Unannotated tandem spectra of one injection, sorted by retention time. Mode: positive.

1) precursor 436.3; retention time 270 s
{149.2, 2};
{321.3, 9};
{367.1, 3};
{390.9, 8};
{391.4, 13};
{392.1, 100};
{395.8, 6};
{398.7, 2};
{401.1, 9};
{418.9, 13};
{419.9, 3};
{427.8, 5}

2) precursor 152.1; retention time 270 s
{89.9, 4};
{106.9, 3};
{107.9, 18};
{109.0, 3};
{109.9, 5};
{111.0, 12};
{123.9, 11};
{125.1, 5};
{131.3, 12};
{133.9, 28};
{135.0, 100};
{140.1, 3};
{152.1, 16}

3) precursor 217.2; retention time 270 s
{70.0, 5};
{73.1, 20};
{80.7, 7};
{83.3, 4};
{84.9, 2};
{98.9, 25};
{107.0, 3};
{109.2, 4};
{111.0, 21};
{114.8, 5};
{120.0, 2};
{121.1, 3};
{127.2, 40};
{128.9, 9};
{135.0, 6};
{144.1, 2};
{148.9, 6};
{152.8, 6};
{155.1, 64};
{157.1, 3};
{159.1, 6};
{162.0, 2};
{171.0, 56};
{172.2, 17};
{173.1, 33};
{174.3, 2};
{175.0, 25};
{175.8, 57};
{182.2, 6};
{185.0, 25};
{189.0, 33};
{192.9, 6};
{199.1, 100};
{217.0, 65}

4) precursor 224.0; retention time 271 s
{93.1, 5};
{133.9, 2};
{163.0, 5};
{165.0, 27};
{166.0, 36};
{167.1, 11};
{168.1, 2};
{177.1, 100};
{178.0, 55};
{179.2, 5};
{182.4, 7};
{182.9, 39};
{193.1, 2};
{196.0, 6};
{197.1, 3};
{200.8, 4};
{203.1, 4};
{205.0, 20};
{206.0, 17};
{207.1, 13};
{224.1, 4}

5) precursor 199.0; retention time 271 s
{66.8, 14};
{68.9, 27};
{71.9, 9};
{79.0, 14};
{80.9, 36};
{81.9, 7};
{82.9, 72};
{84.9, 8};
{85.9, 12};
{92.9, 27};
{94.9, 32};
{96.0, 8};
{96.9, 54};
{98.0, 6};
{100.0, 25};
{107.0, 38};
{108.0, 6};
{109.1, 9};
{111.0, 31};
{114.0, 19};
{120.9, 42};
{122.0, 5};
{124.0, 6};
{125.0, 11};
{128.1, 13};
{135.1, 13};
{139.1, 7};
{142.1, 8};
{149.0, 6};
{153.0, 5};
{156.1, 9};
{157.9, 100};
{163.2, 11};
{180.1, 8};
{181.1, 23};
{199.1, 93}

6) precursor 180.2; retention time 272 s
{60.9, 3};
{88.0, 7};
{89.9, 13};
{95.9, 14};
{97.0, 7};
{120.0, 17};
{121.1, 18};
{134.3, 11};
{134.9, 5};
{136.0, 6};
{137.2, 9};
{137.9, 13};
{138.9, 25};
{141.6, 3};
{142.2, 2};
{152.0, 19};
{159.0, 14};
{160.1, 8};
{162.0, 83};
{163.0, 100};
{164.9, 8};
{168.6, 38};
{180.1, 47}

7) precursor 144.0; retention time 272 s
{58.9, 16};
{61.0, 3};
{71.1, 15};
{74.0, 2};
{84.1, 20};
{84.9, 30};
{88.0, 39};
{97.0, 9};
{98.0, 35};
{98.9, 5};
{100.0, 10};
{100.9, 31};
{102.0, 17};
{102.8, 4};
{110.0, 3};
{110.9, 3};
{114.9, 11};
{116.0, 20};
{117.1, 3};
{125.8, 100};
{127.1, 56};
{131.0, 4};
{131.8, 2};
{144.0, 66}

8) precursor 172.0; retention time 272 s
{71.9, 16};
{88.9, 100};
{90.0, 9};
{116.0, 2};
{125.8, 67};
{130.1, 3};
{130.8, 3};
{144.0, 4};
{154.0, 6};
{155.0, 8};
{172.2, 13}

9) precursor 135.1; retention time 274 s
{59.0, 7};
{62.9, 16};
{73.0, 18};
{75.0, 3};
{79.0, 4};
{86.9, 15};
{88.8, 52};
{93.0, 3};
{99.1, 3};
{101.0, 9};
{106.9, 81};
{114.0, 9};
{114.6, 7};
{116.9, 100};
{117.9, 6};
{135.0, 12}

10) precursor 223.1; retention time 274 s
{166.0, 15};
{177.0, 100};
{182.0, 2};
{204.9, 13};
{207.1, 4}

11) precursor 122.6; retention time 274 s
{59.9, 3};
{78.9, 6};
{80.8, 16};
{81.8, 2};
{88.0, 36};
{94.0, 29};
{95.0, 26};
{95.9, 7};
{101.8, 100};
{104.0, 45};
{110.7, 23}

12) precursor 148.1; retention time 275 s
{71.9, 4};
{76.6, 7};
{85.8, 25};
{87.8, 4};
{88.8, 3};
{92.0, 9};
{102.1, 12};
{104.0, 27};
{105.1, 12};
{112.0, 7};
{113.0, 3};
{114.0, 7};
{115.9, 7};
{117.8, 2};
{118.9, 8};
{119.9, 31};
{127.5, 28};
{129.9, 90};
{131.0, 24};
{133.0, 8};
{135.9, 40};
{147.9, 100}

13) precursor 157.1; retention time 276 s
{79.2, 2};
{94.8, 5};
{97.0, 11};
{97.9, 3};
{101.1, 4};
{111.0, 18};
{112.1, 8};
{112.8, 11};
{114.0, 6};
{114.8, 6};
{115.8, 87};
{127.1, 3};
{129.0, 9};
{136.2, 10};
{139.0, 100};
{139.8, 14};
{145.1, 3};
{147.7, 15};
{157.1, 48}

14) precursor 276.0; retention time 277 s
{174.3, 10};
{180.9, 8};
{196.3, 2};
{213.1, 3};
{215.2, 5};
{230.1, 4};
{231.9, 22};
{233.2, 4};
{234.8, 100};
{240.9, 9};
{248.1, 3};
{252.7, 8};
{256.1, 4};
{256.9, 4};
{258.2, 24};
{259.0, 13}

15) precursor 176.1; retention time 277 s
{76.1, 3};
{89.0, 4};
{114.0, 3};
{116.0, 4};
{117.9, 3};
{118.9, 2};
{129.4, 3};
{130.1, 15};
{131.1, 7};
{134.8, 14};
{144.0, 6};
{146.1, 14};
{147.9, 5};
{155.0, 14};
{157.9, 100};
{159.1, 13};
{164.1, 9};
{167.0, 13};
{167.7, 5}

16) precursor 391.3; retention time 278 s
{120.9, 6};
{134.2, 3};
{147.0, 11};
{148.9, 100};
{149.9, 76};
{151.0, 57};
{167.2, 18};
{169.2, 23};
{185.0, 4};
{187.9, 10};
{193.0, 8};
{223.1, 7};
{261.8, 7};
{262.7, 29};
{273.2, 3};
{279.0, 7};
{279.9, 31};
{281.0, 32};
{302.9, 5};
{313.4, 15};
{315.4, 34};
{322.2, 22};
{323.3, 11};
{327.8, 9};
{337.2, 25};
{349.2, 15};
{351.1, 10};
{351.7, 17};
{357.0, 36};
{365.4, 24};
{375.2, 30}

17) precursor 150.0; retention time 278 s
{88.0, 2};
{105.8, 10};
{122.0, 4};
{129.4, 100};
{131.9, 28};
{133.0, 11};
{138.3, 36};
{150.0, 9}

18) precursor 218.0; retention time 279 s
{72.6, 15};
{76.9, 4};
{97.1, 4};
{97.9, 13};
{98.9, 3};
{111.0, 5};
{118.0, 10};
{124.4, 6};
{127.1, 12};
{128.2, 13};
{129.9, 13};
{137.0, 5};
{137.9, 2};
{143.1, 7};
{145.7, 5};
{148.2, 2};
{150.0, 6};
{155.1, 49};
{156.1, 13};
{158.2, 4};
{159.1, 3};
{161.7, 13};
{165.0, 2};
{170.9, 9};
{172.0, 53};
{173.1, 39};
{176.0, 34};
{176.9, 100};
{188.1, 2};
{190.3, 3};
{191.5, 2};
{199.2, 32};
{199.9, 41};
{201.1, 89};
{218.1, 33}

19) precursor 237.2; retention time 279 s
{125.0, 47};
{166.0, 100};
{176.9, 2};
{182.0, 3};
{191.0, 13};
{195.9, 6};
{209.0, 6};
{219.0, 20};
{237.1, 3}

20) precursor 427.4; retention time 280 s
{128.9, 24};
{131.0, 2};
{136.0, 6};
{140.9, 8};
{146.6, 3};
{149.1, 8};
{215.2, 2};
{243.8, 2};
{268.5, 9};
{269.0, 100};
{278.9, 8};
{286.9, 44};
{288.8, 6};
{293.0, 7};
{301.1, 6};
{315.1, 3};
{336.7, 6};
{338.0, 6};
{350.9, 4};
{368.0, 2};
{368.9, 8};
{381.1, 3};
{383.2, 2};
{386.8, 2};
{391.0, 7};
{395.0, 2};
{408.9, 5};
{409.9, 4}

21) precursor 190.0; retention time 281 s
{71.2, 11};
{77.9, 6};
{80.9, 5};
{82.9, 3};
{85.0, 9};
{86.1, 7};
{99.9, 5};
{107.9, 2};
{127.1, 6};
{130.1, 9};
{133.9, 5};
{143.2, 8};
{144.1, 13};
{144.9, 15};
{147.1, 3};
{148.0, 9};
{148.9, 100};
{149.9, 2};
{155.2, 5};
{156.1, 2};
{158.2, 7};
{160.3, 5};
{161.2, 15};
{162.4, 5};
{166.2, 5};
{167.0, 11};
{168.9, 18};
{169.5, 16};
{171.4, 8};
{172.1, 33};
{173.0, 89};
{181.0, 3};
{183.1, 5};
{190.2, 11}

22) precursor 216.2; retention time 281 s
{80.0, 2};
{126.0, 5};
{134.0, 5};
{135.2, 6};
{157.0, 3};
{161.9, 2};
{170.1, 37};
{171.0, 56};
{172.1, 10};
{173.4, 8};
{174.9, 82};
{179.9, 4};
{182.2, 2};
{182.8, 3};
{188.2, 3};
{198.0, 37};
{199.1, 100};
{203.9, 2};
{204.5, 6};
{207.7, 14};
{216.1, 31}

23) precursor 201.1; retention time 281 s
{69.0, 2};
{81.0, 4};
{84.9, 3};
{91.0, 2};
{94.9, 8};
{99.9, 2};
{101.1, 2};
{104.9, 4};
{107.2, 3};
{111.0, 3};
{113.8, 28};
{116.0, 5};
{126.1, 3};
{129.0, 62};
{141.2, 10};
{145.2, 3};
{146.8, 4};
{151.1, 3};
{153.1, 5};
{154.9, 22};
{156.2, 6};
{157.2, 3};
{159.1, 5};
{160.0, 42};
{163.2, 3};
{164.3, 4};
{165.1, 6};
{168.3, 2};
{179.0, 6};
{183.0, 100};
{188.7, 5};
{201.0, 11}

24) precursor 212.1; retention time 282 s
{83.2, 7};
{94.0, 8};
{97.1, 6};
{110.3, 4};
{114.0, 4};
{119.1, 4};
{123.7, 2};
{149.0, 2};
{152.8, 4};
{166.2, 6};
{168.3, 5};
{168.9, 5};
{170.1, 3};
{171.0, 41};
{171.6, 2};
{173.9, 3};
{176.2, 7};
{177.2, 13};
{182.8, 2};
{185.0, 15};
{189.1, 3};
{194.0, 60};
{195.1, 100};
{195.9, 8};
{200.6, 4};
{212.1, 88}

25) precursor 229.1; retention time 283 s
{83.0, 3};
{111.0, 5};
{116.1, 15};
{128.8, 25};
{141.0, 3};
{144.9, 3};
{146.9, 34};
{151.0, 7};
{157.1, 3};
{168.9, 2};
{171.1, 2};
{177.1, 3};
{183.1, 7};
{187.1, 4};
{188.0, 4};
{193.1, 4};
{209.1, 4};
{210.5, 8};
{211.0, 100};
{211.9, 4};
{229.3, 4}

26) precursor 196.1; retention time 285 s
{81.0, 6};
{89.0, 7};
{89.9, 3};
{92.9, 7};
{94.9, 16};
{98.0, 3};
{99.1, 5};
{99.9, 3};
{101.9, 3};
{108.0, 5};
{108.9, 6};
{121.8, 5};
{125.1, 4};
{133.1, 13};
{134.0, 14};
{134.9, 3};
{137.0, 3};
{139.3, 7};
{149.9, 31};
{151.0, 8};
{152.0, 6};
{152.9, 11};
{154.0, 6};
{154.9, 89};
{161.1, 48};
{164.1, 6};
{168.0, 25};
{169.1, 8};
{175.1, 6};
{178.0, 41};
{179.0, 100};
{180.2, 3};
{180.9, 12};
{184.0, 4};
{191.0, 6};
{196.2, 18}

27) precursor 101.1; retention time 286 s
{58.0, 6};
{58.9, 43};
{59.9, 100};
{72.9, 13};
{73.9, 13};
{83.0, 50};
{83.8, 5}

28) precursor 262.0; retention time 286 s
{96.9, 2};
{122.0, 3};
{144.1, 6};
{168.0, 8};
{173.2, 11};
{174.3, 7};
{179.0, 9};
{180.2, 4};
{187.2, 5};
{205.0, 8};
{208.9, 15};
{216.1, 53};
{217.1, 4};
{219.2, 8};
{220.1, 64};
{221.0, 100};
{225.5, 30};
{226.0, 55};
{237.8, 5};
{239.2, 7};
{243.0, 15};
{245.1, 22};
{246.8, 3};
{249.6, 4};
{262.2, 18}

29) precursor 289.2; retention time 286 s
{104.7, 7};
{109.0, 2};
{130.1, 5};
{141.1, 6};
{142.0, 5};
{144.6, 31};
{145.3, 7};
{155.6, 2};
{159.0, 7};
{171.1, 19};
{172.9, 6};
{177.1, 3};
{182.9, 5};
{189.2, 6};
{195.1, 5};
{199.0, 8};
{215.0, 6};
{217.2, 12};
{220.9, 11};
{224.8, 5};
{229.3, 6};
{235.3, 7};
{242.9, 100};
{245.2, 19};
{246.2, 10};
{246.8, 16};
{247.9, 61};
{253.0, 2};
{257.0, 5};
{260.2, 9};
{261.5, 5};
{262.3, 5};
{265.9, 23};
{271.0, 76};
{282.0, 7};
{289.1, 14}

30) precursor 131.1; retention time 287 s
{59.9, 3};
{73.9, 3};
{74.9, 2};
{84.9, 84};
{86.0, 11};
{87.0, 20};
{88.0, 4};
{89.0, 4};
{90.0, 100};
{99.0, 2};
{101.1, 7};
{102.1, 2};
{109.9, 26};
{110.5, 3};
{113.0, 71};
{113.9, 95};
{119.3, 9};
{121.5, 2};
{131.0, 44}

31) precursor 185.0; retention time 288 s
{71.0, 2};
{83.0, 4};
{87.0, 3};
{97.1, 3};
{99.0, 6};
{112.0, 2};
{121.1, 5};
{123.1, 3};
{125.1, 2};
{129.1, 3};
{138.9, 8};
{140.1, 4};
{140.9, 47};
{143.9, 100};
{149.1, 17};
{152.9, 4};
{157.0, 7};
{158.2, 4};
{167.1, 61};
{168.1, 25};
{173.0, 4}

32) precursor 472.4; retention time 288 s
{207.2, 3};
{238.0, 19};
{340.9, 53};
{377.0, 8};
{383.0, 30};
{395.5, 5};
{404.8, 8};
{413.3, 49};
{418.9, 14};
{427.3, 100};
{431.0, 21};
{437.2, 31};
{452.4, 18};
{453.4, 13};
{454.7, 97};
{455.3, 36}

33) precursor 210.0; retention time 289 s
{64.0, 6};
{83.8, 3};
{94.9, 3};
{96.1, 3};
{111.1, 3};
{125.1, 4};
{126.0, 5};
{130.2, 4};
{132.6, 3};
{149.5, 6};
{151.9, 3};
{154.2, 12};
{156.0, 3};
{159.3, 7};
{160.2, 7};
{160.9, 3};
{162.2, 3};
{163.0, 3};
{163.7, 3};
{164.2, 6};
{165.1, 7};
{166.0, 9};
{167.2, 14};
{168.0, 12};
{169.0, 83};
{173.4, 8};
{174.0, 17};
{182.0, 7};
{183.1, 8};
{187.0, 32};
{189.0, 10};
{191.0, 24};
{192.0, 41};
{193.0, 100};
{194.2, 26};
{210.1, 39}

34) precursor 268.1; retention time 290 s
{113.0, 3};
{121.0, 2};
{136.1, 17};
{163.0, 6};
{166.1, 4};
{167.2, 30};
{193.3, 7};
{194.2, 2};
{196.0, 13};
{207.9, 3};
{212.1, 7};
{213.2, 9};
{222.1, 27};
{223.0, 92};
{225.9, 16};
{226.9, 100};
{231.4, 2};
{236.0, 21};
{239.1, 9};
{240.1, 36};
{243.6, 10};
{244.9, 10};
{250.1, 51};
{251.1, 13};
{259.0, 11};
{268.0, 4}

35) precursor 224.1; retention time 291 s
{84.9, 2};
{90.0, 3};
{93.1, 7};
{99.1, 3};
{111.0, 2};
{121.0, 10};
{138.0, 4};
{139.0, 4};
{160.1, 4};
{165.0, 59};
{168.0, 4};
{176.9, 18};
{178.0, 83};
{179.0, 10};
{180.1, 2};
{182.3, 5};
{182.9, 100};
{200.9, 6};
{205.2, 2};
{206.0, 20};
{207.0, 18};
{211.9, 5}

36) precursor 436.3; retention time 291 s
{260.9, 2};
{279.2, 2};
{347.2, 2};
{390.6, 10};
{391.2, 20};
{392.1, 100};
{396.3, 2}

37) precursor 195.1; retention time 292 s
{88.9, 29};
{106.9, 3};
{123.0, 3};
{133.0, 35};
{135.1, 3};
{138.0, 13};
{151.0, 11};
{152.9, 3};
{153.9, 100};
{163.1, 4};
{168.1, 2};
{174.0, 2};
{177.0, 30};
{195.1, 8}

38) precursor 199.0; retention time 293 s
{66.9, 16};
{68.9, 33};
{71.0, 7};
{72.0, 14};
{78.9, 18};
{80.9, 30};
{82.9, 62};
{84.0, 7};
{85.0, 6};
{86.0, 15};
{93.0, 29};
{95.0, 38};
{96.0, 6};
{97.0, 84};
{98.0, 8};
{99.9, 24};
{106.9, 39};
{109.0, 7};
{109.9, 8};
{111.0, 28};
{111.9, 5};
{113.9, 19};
{120.9, 46};
{122.0, 6};
{124.0, 6};
{125.0, 17};
{128.1, 25};
{135.1, 7};
{139.0, 11};
{142.2, 6};
{156.2, 14};
{157.9, 59};
{163.2, 9};
{180.1, 11};
{181.1, 22};
{199.2, 100}

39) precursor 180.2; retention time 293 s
{72.9, 5};
{74.0, 5};
{88.1, 29};
{90.0, 45};
{96.1, 9};
{96.9, 3};
{98.2, 16};
{109.1, 11};
{110.3, 5};
{111.1, 3};
{112.2, 6};
{112.9, 15};
{118.0, 4};
{120.1, 8};
{121.0, 9};
{123.0, 2};
{133.9, 4};
{135.3, 11};
{137.2, 11};
{137.9, 24};
{139.0, 51};
{141.9, 3};
{152.1, 26};
{153.0, 7};
{157.2, 16};
{159.5, 33};
{162.2, 55};
{163.0, 100};
{179.9, 23}

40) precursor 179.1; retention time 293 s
{72.9, 17};
{77.0, 4};
{87.8, 6};
{89.0, 8};
{97.8, 5};
{119.1, 3};
{120.0, 5};
{123.1, 8};
{126.0, 2};
{133.0, 16};
{134.8, 3};
{136.2, 4};
{137.1, 14};
{138.0, 18};
{143.1, 3};
{150.2, 3};
{151.1, 62};
{152.1, 7};
{161.0, 100};
{162.2, 7};
{163.0, 6};
{167.3, 5};
{169.6, 5};
{179.2, 30}

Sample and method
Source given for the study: sea water
Mass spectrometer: TSQ Vantage (Thermo Scientific)
Setting: coastal bay, surface water
Material: surface seawater
Method: reverse phase LC, TSQ Vantage SRM, ESI
Data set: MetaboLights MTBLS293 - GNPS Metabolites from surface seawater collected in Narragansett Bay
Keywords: sea water
